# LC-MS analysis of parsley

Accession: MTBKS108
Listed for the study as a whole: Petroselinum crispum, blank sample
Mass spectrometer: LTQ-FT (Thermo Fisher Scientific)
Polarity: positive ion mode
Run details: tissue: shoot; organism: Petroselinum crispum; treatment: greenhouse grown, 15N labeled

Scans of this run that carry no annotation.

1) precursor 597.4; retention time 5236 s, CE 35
[x=279.3 y=11, x=309.3 y=23, x=327.3 y=72, x=367.2 y=12, x=389.3 y=11, x=409.4 y=13, x=428.3 y=12, x=461.4 y=27, x=462.2 y=100, x=477.3 y=11, x=509.4 y=16, x=529.4 y=45, x=537.3 y=20, x=540.0 y=15, x=551.4 y=44, x=563.5 y=21, x=578.7 y=14, x=579.4 y=17]

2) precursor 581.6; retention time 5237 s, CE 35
[x=311.2 y=18, x=351.3 y=12, x=409.5 y=14, x=415.2 y=17, x=435.3 y=12, x=437.2 y=12, x=445.7 y=26, x=451.3 y=15, x=489.2 y=20, x=493.3 y=19, x=497.6 y=16, x=507.1 y=12, x=521.4 y=47, x=523.5 y=32, x=525.3 y=15, x=537.2 y=23, x=545.3 y=23, x=563.5 y=100]

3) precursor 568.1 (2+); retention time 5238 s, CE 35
[x=202.9 y=31, x=270.9 y=17, x=331.0 y=33, x=364.4 y=12, x=365.0 y=36, x=398.9 y=68, x=407.1 y=3, x=432.8 y=100, x=453.2 y=3, x=499.7 y=9, x=533.5 y=43, x=534.1 y=27, x=661.0 y=3, x=727.9 y=4, x=728.9 y=8, x=795.4 y=5, x=796.2 y=33, x=797.0 y=35]

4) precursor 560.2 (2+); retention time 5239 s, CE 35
[x=203.1 y=6, x=271.0 y=3, x=323.1 y=12, x=357.1 y=11, x=391.0 y=20, x=399.3 y=4, x=424.3 y=3, x=425.0 y=22, x=425.7 y=2, x=457.8 y=3, x=492.0 y=34, x=525.9 y=100, x=526.6 y=22, x=529.3 y=3, x=541.3 y=5, x=542.3 y=2, x=713.0 y=3, x=781.0 y=10]

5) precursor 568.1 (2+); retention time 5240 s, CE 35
[x=203.0 y=27, x=270.9 y=16, x=330.9 y=45, x=339.1 y=3, x=364.8 y=42, x=398.8 y=59, x=407.1 y=3, x=432.3 y=24, x=432.9 y=100, x=441.0 y=3, x=453.5 y=2, x=499.8 y=12, x=533.7 y=63, x=549.2 y=3, x=727.9 y=4, x=729.1 y=8, x=796.0 y=26, x=797.0 y=40]

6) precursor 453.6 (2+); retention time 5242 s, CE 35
[x=202.0 y=4, x=208.0 y=3, x=281.3 y=4, x=323.2 y=4, x=339.2 y=3, x=351.2 y=6, x=352.7 y=3, x=353.3 y=6, x=365.3 y=10, x=393.3 y=5, x=395.2 y=6, x=412.0 y=100, x=428.5 y=4, x=429.5 y=18, x=432.6 y=5, x=435.2 y=22, x=436.4 y=3, x=636.9 y=4]

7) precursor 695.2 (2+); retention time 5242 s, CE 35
[x=261.3 y=1, x=377.0 y=1, x=395.5 y=1, x=398.2 y=1, x=419.8 y=1, x=492.0 y=2, x=495.6 y=1, x=525.5 y=3, x=526.2 y=7, x=560.1 y=100, x=565.9 y=1, x=597.5 y=2, x=635.4 y=2, x=651.4 y=2, x=676.4 y=3, x=677.5 y=3]

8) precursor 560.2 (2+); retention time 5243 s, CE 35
[x=203.0 y=4, x=271.0 y=3, x=323.0 y=7, x=357.1 y=10, x=391.2 y=16, x=425.0 y=17, x=425.7 y=6, x=433.3 y=3, x=434.2 y=2, x=458.4 y=2, x=492.0 y=22, x=492.6 y=8, x=526.2 y=100, x=527.2 y=3, x=542.4 y=2, x=713.0 y=2, x=781.1 y=6, x=782.1 y=3]

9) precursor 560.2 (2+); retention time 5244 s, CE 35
[x=203.1 y=5, x=271.0 y=3, x=323.2 y=10, x=357.0 y=12, x=390.9 y=16, x=391.6 y=3, x=399.0 y=4, x=399.9 y=2, x=425.0 y=24, x=425.7 y=4, x=433.6 y=4, x=457.9 y=3, x=492.1 y=29, x=525.5 y=9, x=526.1 y=100, x=541.4 y=4, x=713.1 y=4, x=780.9 y=8]

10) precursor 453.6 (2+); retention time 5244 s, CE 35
[x=195.1 y=2, x=235.0 y=2, x=263.1 y=2, x=266.1 y=1, x=267.2 y=4, x=323.2 y=3, x=335.4 y=3, x=339.2 y=3, x=369.3 y=3, x=379.3 y=2, x=393.2 y=5, x=395.3 y=2, x=407.4 y=3, x=411.9 y=100, x=421.4 y=2, x=429.6 y=10, x=435.3 y=14, x=637.0 y=3]

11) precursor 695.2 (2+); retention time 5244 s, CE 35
[x=351.2 y=1, x=424.9 y=1, x=492.1 y=1, x=507.6 y=1, x=512.7 y=1, x=526.0 y=5, x=560.0 y=100, x=635.5 y=3, x=648.6 y=1, x=658.7 y=1, x=676.6 y=2, x=677.5 y=4]

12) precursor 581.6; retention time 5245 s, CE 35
[x=265.0 y=20, x=287.3 y=36, x=365.3 y=28, x=373.2 y=24, x=393.3 y=38, x=409.0 y=33, x=421.7 y=20, x=446.6 y=38, x=451.2 y=27, x=465.2 y=47, x=483.3 y=26, x=503.9 y=28, x=507.4 y=51, x=521.3 y=58, x=523.5 y=32, x=537.4 y=48, x=563.2 y=100, x=564.1 y=35]

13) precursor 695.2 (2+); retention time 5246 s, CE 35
[x=392.3 y=1, x=395.3 y=2, x=425.3 y=1, x=451.3 y=2, x=480.4 y=2, x=503.0 y=2, x=526.0 y=5, x=537.5 y=1, x=560.1 y=100, x=563.5 y=1, x=579.2 y=1, x=606.5 y=1, x=607.3 y=1, x=621.5 y=1, x=664.5 y=2, x=676.6 y=3, x=677.5 y=2]

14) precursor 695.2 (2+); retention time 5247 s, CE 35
[x=526.2 y=1, x=560.0 y=100, x=560.6 y=5]

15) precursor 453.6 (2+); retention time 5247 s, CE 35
[x=202.0 y=4, x=223.1 y=4, x=224.9 y=3, x=263.1 y=7, x=335.2 y=3, x=351.2 y=3, x=365.3 y=5, x=369.3 y=4, x=393.3 y=9, x=394.3 y=4, x=395.4 y=7, x=412.0 y=100, x=417.3 y=4, x=429.0 y=8, x=429.9 y=16, x=435.2 y=26, x=436.4 y=2, x=637.0 y=3]

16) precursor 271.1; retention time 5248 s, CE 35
[x=203.0 y=100]

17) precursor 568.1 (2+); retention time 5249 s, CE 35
[x=203.0 y=25, x=204.0 y=3, x=271.0 y=15, x=272.1 y=3, x=331.1 y=36, x=364.9 y=32, x=365.5 y=9, x=398.8 y=59, x=399.5 y=16, x=432.8 y=100, x=433.5 y=29, x=499.5 y=6, x=533.8 y=53, x=534.7 y=6, x=728.9 y=7, x=796.0 y=13, x=796.9 y=38, x=797.9 y=14]

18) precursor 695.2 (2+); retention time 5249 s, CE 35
[x=525.9 y=1, x=560.0 y=100, x=560.7 y=3, x=677.3 y=1]

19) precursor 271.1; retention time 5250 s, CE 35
[x=203.0 y=100]

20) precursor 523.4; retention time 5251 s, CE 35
[x=185.0 y=100, x=337.3 y=37, x=387.7 y=2, x=415.6 y=1, x=423.2 y=1, x=435.4 y=2, x=449.2 y=1, x=463.4 y=2, x=465.4 y=1, x=479.4 y=2, x=505.5 y=68]

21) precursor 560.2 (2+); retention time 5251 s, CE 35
[x=203.1 y=4, x=271.1 y=3, x=323.2 y=11, x=356.9 y=11, x=391.0 y=17, x=398.9 y=2, x=399.8 y=4, x=424.9 y=20, x=425.7 y=4, x=433.6 y=6, x=458.1 y=4, x=491.9 y=21, x=492.6 y=4, x=526.1 y=100, x=541.3 y=4, x=542.3 y=2, x=713.1 y=3, x=781.1 y=6]

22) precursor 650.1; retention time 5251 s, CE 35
[x=253.1 y=32, x=272.1 y=26, x=387.4 y=46, x=391.5 y=30, x=427.4 y=26, x=444.3 y=32, x=462.6 y=29, x=476.5 y=25, x=531.3 y=28, x=548.4 y=37, x=557.4 y=36, x=558.3 y=43, x=571.9 y=51, x=575.5 y=58, x=588.7 y=56, x=589.5 y=86, x=631.4 y=100, x=632.5 y=39]

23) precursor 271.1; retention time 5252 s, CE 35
[x=203.0 y=100]

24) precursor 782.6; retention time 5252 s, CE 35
[x=275.4 y=23, x=403.5 y=34, x=439.5 y=32, x=486.5 y=24, x=502.4 y=91, x=504.7 y=50, x=520.4 y=100, x=540.1 y=45, x=568.9 y=26, x=580.5 y=20, x=581.6 y=20, x=609.2 y=30, x=610.4 y=26, x=614.2 y=39, x=620.2 y=22, x=695.4 y=31, x=736.1 y=33, x=747.3 y=30]

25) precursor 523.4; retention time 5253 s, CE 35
[x=185.1 y=100, x=337.3 y=27, x=425.4 y=1, x=505.4 y=73]

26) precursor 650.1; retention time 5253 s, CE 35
[x=229.1 y=24, x=299.0 y=20, x=304.4 y=19, x=343.3 y=21, x=461.1 y=27, x=485.4 y=17, x=507.4 y=17, x=534.3 y=23, x=560.6 y=22, x=589.3 y=32, x=591.4 y=19, x=593.3 y=30, x=600.0 y=20, x=613.4 y=61, x=617.2 y=20, x=631.5 y=100, x=632.2 y=18, x=633.1 y=37]

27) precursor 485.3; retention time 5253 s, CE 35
[x=229.2 y=16, x=231.2 y=33, x=241.1 y=17, x=257.1 y=27, x=261.0 y=17, x=281.1 y=22, x=343.3 y=52, x=345.3 y=18, x=353.2 y=19, x=355.2 y=20, x=357.2 y=42, x=359.3 y=35, x=369.2 y=26, x=387.2 y=44, x=401.4 y=31, x=439.4 y=18, x=457.4 y=82, x=467.4 y=100]

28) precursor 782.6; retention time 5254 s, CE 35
[x=313.3 y=21, x=353.5 y=19, x=393.3 y=28, x=450.3 y=13, x=470.4 y=24, x=479.6 y=14, x=502.4 y=100, x=506.7 y=19, x=520.6 y=23, x=585.1 y=13, x=592.1 y=20, x=599.5 y=15, x=620.1 y=22, x=647.3 y=14, x=683.6 y=13, x=697.4 y=13, x=722.4 y=21, x=764.3 y=46]

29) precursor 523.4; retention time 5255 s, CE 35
[x=185.0 y=100, x=337.4 y=19, x=465.3 y=1, x=505.3 y=65]

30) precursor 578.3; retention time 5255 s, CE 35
[x=165.1 y=15, x=177.0 y=47, x=207.1 y=11, x=208.8 y=15, x=220.9 y=39, x=237.1 y=100, x=251.0 y=20, x=253.0 y=25, x=264.9 y=67, x=281.1 y=32, x=308.9 y=35, x=325.0 y=19, x=352.7 y=18, x=452.9 y=11, x=469.1 y=12, x=470.3 y=13, x=471.0 y=50, x=560.4 y=11]

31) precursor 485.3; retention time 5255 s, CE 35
[x=219.1 y=15, x=233.2 y=18, x=247.0 y=15, x=293.4 y=16, x=331.2 y=16, x=343.3 y=31, x=357.2 y=20, x=359.3 y=27, x=369.3 y=20, x=373.4 y=28, x=386.4 y=16, x=387.3 y=31, x=401.3 y=29, x=429.4 y=23, x=439.4 y=22, x=457.5 y=63, x=467.4 y=100, x=468.5 y=16]

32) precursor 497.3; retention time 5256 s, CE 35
[x=185.0 y=36, x=479.3 y=100, x=480.0 y=1]

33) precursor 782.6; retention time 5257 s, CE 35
[x=276.2 y=36, x=347.4 y=33, x=348.5 y=30, x=370.2 y=77, x=398.7 y=73, x=417.2 y=32, x=502.5 y=68, x=520.4 y=100, x=521.6 y=37, x=522.4 y=53, x=648.2 y=69, x=657.3 y=36, x=659.6 y=32, x=701.4 y=31, x=708.4 y=45, x=718.2 y=44, x=733.3 y=78, x=747.2 y=62]

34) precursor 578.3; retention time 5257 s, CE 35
[x=165.0 y=14, x=177.0 y=47, x=191.0 y=11, x=207.0 y=14, x=208.9 y=22, x=221.0 y=65, x=237.1 y=100, x=251.0 y=20, x=253.0 y=28, x=265.1 y=82, x=278.9 y=12, x=281.1 y=34, x=309.0 y=41, x=324.8 y=20, x=352.8 y=23, x=469.0 y=21, x=470.2 y=17, x=471.0 y=79]

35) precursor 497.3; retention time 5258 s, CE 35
[x=185.0 y=34, x=479.4 y=100]

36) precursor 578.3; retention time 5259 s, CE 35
[x=165.0 y=20, x=177.0 y=44, x=191.1 y=11, x=207.1 y=16, x=209.0 y=19, x=220.9 y=68, x=237.0 y=100, x=249.1 y=13, x=251.1 y=17, x=252.9 y=22, x=265.0 y=71, x=280.9 y=33, x=309.0 y=37, x=325.0 y=17, x=352.8 y=19, x=468.8 y=20, x=470.9 y=79, x=559.5 y=11]

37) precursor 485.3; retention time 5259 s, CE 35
[x=229.0 y=12, x=243.1 y=14, x=271.2 y=14, x=273.2 y=14, x=315.2 y=15, x=331.2 y=24, x=343.3 y=29, x=357.3 y=30, x=359.3 y=39, x=369.3 y=13, x=371.5 y=15, x=373.3 y=14, x=386.6 y=24, x=387.3 y=29, x=425.3 y=14, x=429.4 y=20, x=457.5 y=43, x=467.3 y=100]

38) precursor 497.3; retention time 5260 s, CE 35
[x=185.1 y=35, x=365.2 y=1, x=479.4 y=100]

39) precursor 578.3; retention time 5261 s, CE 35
[x=176.9 y=46, x=177.9 y=24, x=221.1 y=54, x=222.1 y=31, x=237.1 y=100, x=238.1 y=85, x=251.1 y=22, x=264.9 y=88, x=266.0 y=22, x=281.0 y=23, x=282.0 y=26, x=308.9 y=38, x=310.0 y=28, x=326.0 y=23, x=470.2 y=30, x=471.1 y=62, x=472.1 y=54, x=561.4 y=23]

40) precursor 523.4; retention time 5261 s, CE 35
[x=185.0 y=100, x=186.0 y=30, x=267.4 y=1, x=329.4 y=2, x=338.3 y=12, x=374.4 y=2, x=431.8 y=2, x=506.3 y=87]

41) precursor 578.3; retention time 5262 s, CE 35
[x=165.0 y=22, x=177.0 y=49, x=177.9 y=25, x=209.0 y=24, x=220.8 y=43, x=222.0 y=25, x=237.0 y=100, x=238.1 y=72, x=253.0 y=29, x=265.0 y=75, x=266.1 y=36, x=280.9 y=36, x=282.0 y=24, x=309.0 y=44, x=352.6 y=19, x=470.8 y=74, x=472.0 y=71, x=561.5 y=20]

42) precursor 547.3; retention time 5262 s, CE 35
[x=211.2 y=2, x=289.2 y=2, x=293.2 y=1, x=296.3 y=1, x=319.2 y=4, x=337.3 y=2, x=349.3 y=2, x=351.3 y=2, x=381.3 y=2, x=387.4 y=3, x=405.3 y=100, x=406.4 y=1, x=449.5 y=2, x=485.2 y=2, x=487.4 y=1, x=503.3 y=3, x=528.8 y=3, x=529.5 y=11]

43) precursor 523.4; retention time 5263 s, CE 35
[x=185.0 y=100, x=186.1 y=20, x=338.2 y=11, x=403.4 y=1, x=462.5 y=1, x=463.9 y=2, x=478.2 y=1, x=496.7 y=1, x=506.3 y=83, x=507.2 y=1]

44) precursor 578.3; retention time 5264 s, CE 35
[x=177.0 y=55, x=221.0 y=44, x=222.0 y=28, x=237.1 y=100, x=238.1 y=61, x=251.0 y=17, x=253.0 y=29, x=264.8 y=65, x=266.0 y=25, x=281.1 y=27, x=282.0 y=18, x=308.9 y=42, x=310.0 y=17, x=324.8 y=19, x=468.9 y=19, x=470.2 y=24, x=470.9 y=44, x=471.8 y=58]

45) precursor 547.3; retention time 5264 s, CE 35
[x=211.1 y=1, x=289.3 y=2, x=293.3 y=1, x=296.5 y=1, x=319.3 y=4, x=331.3 y=1, x=337.3 y=3, x=349.4 y=1, x=351.3 y=2, x=375.4 y=1, x=381.3 y=3, x=387.4 y=2, x=405.3 y=100, x=406.4 y=1, x=449.5 y=2, x=485.2 y=2, x=503.4 y=3, x=529.2 y=13]

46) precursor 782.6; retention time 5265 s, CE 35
[x=317.1 y=30, x=429.1 y=21, x=447.5 y=18, x=475.5 y=25, x=503.4 y=23, x=520.8 y=25, x=530.3 y=14, x=535.0 y=29, x=568.2 y=19, x=569.1 y=17, x=581.5 y=15, x=621.3 y=28, x=630.5 y=16, x=653.6 y=19, x=667.4 y=15, x=725.4 y=21, x=737.4 y=21, x=765.3 y=100]

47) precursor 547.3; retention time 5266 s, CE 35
[x=289.4 y=2, x=319.2 y=3, x=331.4 y=1, x=337.3 y=3, x=351.4 y=1, x=381.3 y=2, x=387.2 y=2, x=393.4 y=2, x=405.3 y=100, x=406.3 y=1, x=449.6 y=3, x=503.3 y=3, x=528.8 y=2, x=529.4 y=10]

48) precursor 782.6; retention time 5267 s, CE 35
[x=349.5 y=27, x=373.1 y=20, x=379.4 y=32, x=403.1 y=19, x=437.4 y=22, x=502.4 y=34, x=503.7 y=28, x=520.3 y=21, x=541.6 y=28, x=567.0 y=27, x=569.0 y=41, x=603.5 y=48, x=621.3 y=26, x=635.8 y=41, x=637.6 y=41, x=709.1 y=62, x=723.4 y=51, x=765.4 y=100]

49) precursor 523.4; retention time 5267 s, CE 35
[x=185.0 y=100, x=186.0 y=21, x=337.9 y=1, x=338.5 y=5, x=506.4 y=72]

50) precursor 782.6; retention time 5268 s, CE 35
[x=285.2 y=100, x=321.1 y=42, x=409.5 y=29, x=463.3 y=27, x=502.4 y=71, x=523.5 y=31, x=533.2 y=25, x=560.9 y=30, x=579.2 y=31, x=616.4 y=26, x=633.0 y=32, x=648.4 y=73, x=649.2 y=51, x=651.4 y=77, x=671.7 y=47, x=702.2 y=26, x=751.2 y=41, x=765.2 y=30]

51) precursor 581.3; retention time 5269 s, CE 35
[x=221.1 y=6, x=239.1 y=10, x=240.0 y=7, x=255.0 y=7, x=267.2 y=10, x=269.2 y=26, x=287.2 y=72, x=311.1 y=5, x=313.3 y=44, x=341.2 y=100, x=393.2 y=27, x=411.2 y=67, x=439.3 y=38, x=465.1 y=16, x=473.1 y=7, x=483.2 y=20, x=521.1 y=8, x=563.2 y=32]

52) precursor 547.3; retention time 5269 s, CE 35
[x=405.3 y=1, x=407.3 y=100, x=408.3 y=2, x=505.2 y=2, x=530.5 y=2, x=531.3 y=6]

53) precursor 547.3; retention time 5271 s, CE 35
[x=301.1 y=1, x=405.6 y=2, x=406.4 y=7, x=407.3 y=100, x=408.4 y=1, x=487.3 y=1, x=505.1 y=2, x=513.1 y=1, x=530.5 y=3, x=531.3 y=8]

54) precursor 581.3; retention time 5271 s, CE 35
[x=238.3 y=8, x=239.1 y=9, x=267.1 y=7, x=269.2 y=23, x=287.2 y=72, x=311.0 y=5, x=313.3 y=29, x=341.3 y=100, x=393.3 y=25, x=411.1 y=77, x=439.3 y=27, x=447.4 y=7, x=465.1 y=13, x=471.0 y=6, x=472.1 y=8, x=483.2 y=21, x=562.0 y=6, x=563.3 y=21]

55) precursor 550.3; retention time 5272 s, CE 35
[x=277.2 y=1, x=301.7 y=2, x=302.3 y=1, x=406.4 y=4, x=407.3 y=27, x=408.3 y=100, x=409.4 y=1, x=490.6 y=2, x=492.6 y=1, x=505.2 y=2, x=506.2 y=1, x=514.7 y=2, x=531.5 y=8, x=532.3 y=12, x=533.4 y=2]

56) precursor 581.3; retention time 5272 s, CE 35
[x=225.3 y=4, x=239.1 y=7, x=240.1 y=4, x=267.0 y=7, x=267.9 y=4, x=269.1 y=25, x=287.2 y=68, x=313.2 y=31, x=341.2 y=100, x=393.2 y=19, x=411.1 y=68, x=439.2 y=27, x=447.4 y=7, x=465.1 y=15, x=483.2 y=27, x=507.2 y=6, x=521.3 y=8, x=563.1 y=24]

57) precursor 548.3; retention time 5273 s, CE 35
[x=229.0 y=1, x=241.2 y=1, x=351.4 y=1, x=406.8 y=5, x=407.6 y=23, x=408.5 y=100, x=435.5 y=1, x=457.3 y=1, x=461.5 y=1, x=497.0 y=2, x=506.2 y=1, x=520.3 y=1, x=531.4 y=4, x=532.2 y=9, x=533.0 y=3]

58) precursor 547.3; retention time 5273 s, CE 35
[x=301.2 y=1, x=351.3 y=1, x=405.4 y=1, x=407.2 y=100, x=505.4 y=3, x=530.4 y=2, x=531.3 y=8]

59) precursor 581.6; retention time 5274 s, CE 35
[x=213.1 y=3, x=239.1 y=5, x=265.2 y=6, x=269.3 y=30, x=283.2 y=4, x=287.1 y=92, x=313.3 y=32, x=341.3 y=100, x=355.6 y=3, x=393.3 y=32, x=411.1 y=77, x=439.3 y=32, x=451.1 y=3, x=465.2 y=16, x=474.0 y=5, x=483.2 y=29, x=521.3 y=8, x=563.4 y=14]

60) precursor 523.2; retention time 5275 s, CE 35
[x=184.0 y=6, x=185.1 y=100, x=337.4 y=5, x=463.3 y=2, x=505.4 y=64]

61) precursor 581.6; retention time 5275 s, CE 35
[x=212.9 y=6, x=223.0 y=3, x=239.2 y=5, x=266.9 y=8, x=269.2 y=28, x=287.1 y=90, x=293.0 y=3, x=313.3 y=38, x=341.3 y=100, x=349.1 y=4, x=393.3 y=19, x=401.5 y=3, x=411.2 y=78, x=439.4 y=26, x=447.2 y=7, x=465.0 y=20, x=483.2 y=30, x=563.5 y=14]

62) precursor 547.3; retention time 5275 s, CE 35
[x=210.9 y=2, x=319.2 y=2, x=320.2 y=2, x=332.2 y=2, x=337.7 y=2, x=338.4 y=2, x=382.4 y=4, x=388.5 y=3, x=405.4 y=58, x=406.3 y=100, x=407.3 y=9, x=449.5 y=3, x=450.4 y=2, x=503.5 y=2, x=504.3 y=2, x=512.8 y=2, x=529.3 y=10, x=530.5 y=21]

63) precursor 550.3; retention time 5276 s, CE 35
[x=195.2 y=2, x=282.2 y=1, x=296.3 y=2, x=311.2 y=2, x=352.5 y=1, x=407.4 y=20, x=408.3 y=100, x=420.1 y=2, x=450.3 y=1, x=457.2 y=1, x=506.2 y=4, x=531.4 y=5, x=532.4 y=14, x=533.3 y=2]

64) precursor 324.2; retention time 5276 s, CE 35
[x=212.1 y=3, x=268.1 y=100, x=306.1 y=1]

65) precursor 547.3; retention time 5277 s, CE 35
[x=272.2 y=2, x=293.2 y=2, x=319.2 y=2, x=323.1 y=2, x=337.4 y=4, x=338.3 y=2, x=351.4 y=2, x=381.3 y=3, x=387.5 y=2, x=405.3 y=76, x=406.3 y=100, x=407.4 y=6, x=449.4 y=5, x=487.3 y=2, x=504.4 y=5, x=512.5 y=4, x=529.4 y=19, x=530.4 y=11]

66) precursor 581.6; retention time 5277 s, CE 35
[x=213.2 y=4, x=239.2 y=7, x=240.1 y=6, x=267.1 y=5, x=269.2 y=27, x=287.1 y=88, x=313.3 y=23, x=341.3 y=100, x=393.3 y=20, x=411.1 y=64, x=435.4 y=5, x=439.2 y=22, x=447.3 y=6, x=465.2 y=24, x=483.2 y=47, x=551.0 y=4, x=563.3 y=10, x=564.3 y=7]

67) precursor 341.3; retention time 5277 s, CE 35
[x=121.0 y=2, x=135.1 y=2, x=143.0 y=2, x=149.0 y=2, x=159.1 y=2, x=172.9 y=2, x=181.1 y=3, x=186.9 y=2, x=197.1 y=2, x=205.2 y=2, x=243.1 y=2, x=245.3 y=2, x=247.3 y=5, x=281.2 y=3, x=295.3 y=3, x=299.2 y=2, x=305.2 y=5, x=323.2 y=100]

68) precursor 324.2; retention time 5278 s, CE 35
[x=212.1 y=4, x=268.1 y=100]

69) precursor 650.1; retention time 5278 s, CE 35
[x=221.1 y=26, x=361.7 y=25, x=375.1 y=23, x=383.1 y=25, x=403.0 y=21, x=435.4 y=33, x=475.5 y=27, x=477.4 y=29, x=479.2 y=30, x=487.3 y=22, x=505.5 y=29, x=507.4 y=79, x=573.2 y=29, x=575.1 y=27, x=589.4 y=59, x=591.4 y=44, x=613.0 y=71, x=631.4 y=100]

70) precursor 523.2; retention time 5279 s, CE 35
[x=185.0 y=100, x=258.9 y=1, x=337.2 y=9, x=349.0 y=1, x=363.4 y=1, x=463.3 y=2, x=505.4 y=76]

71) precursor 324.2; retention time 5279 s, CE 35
[x=212.2 y=3, x=268.2 y=100, x=306.1 y=1]

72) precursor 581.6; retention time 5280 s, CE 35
[x=213.1 y=5, x=267.1 y=12, x=269.1 y=40, x=287.2 y=85, x=309.2 y=5, x=311.0 y=4, x=313.3 y=41, x=341.2 y=100, x=352.6 y=5, x=393.2 y=28, x=411.1 y=68, x=439.3 y=29, x=447.3 y=6, x=465.3 y=18, x=483.2 y=43, x=545.5 y=5, x=563.3 y=24, x=564.4 y=5]

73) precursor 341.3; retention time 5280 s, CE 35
[x=120.9 y=2, x=135.1 y=3, x=157.0 y=3, x=168.9 y=2, x=172.9 y=2, x=181.1 y=4, x=187.0 y=2, x=205.1 y=2, x=209.1 y=2, x=211.0 y=2, x=247.3 y=6, x=259.2 y=2, x=295.2 y=3, x=299.0 y=2, x=305.3 y=3, x=313.2 y=2, x=323.2 y=100, x=325.0 y=2]

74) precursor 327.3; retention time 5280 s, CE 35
[x=127.9 y=3, x=175.0 y=3, x=181.0 y=3, x=197.1 y=5, x=229.1 y=3, x=249.2 y=4, x=251.0 y=12, x=252.9 y=19, x=255.2 y=7, x=269.2 y=5, x=270.2 y=3, x=283.3 y=7, x=287.5 y=6, x=293.2 y=6, x=297.2 y=7, x=301.3 y=5, x=311.2 y=100, x=312.3 y=5]
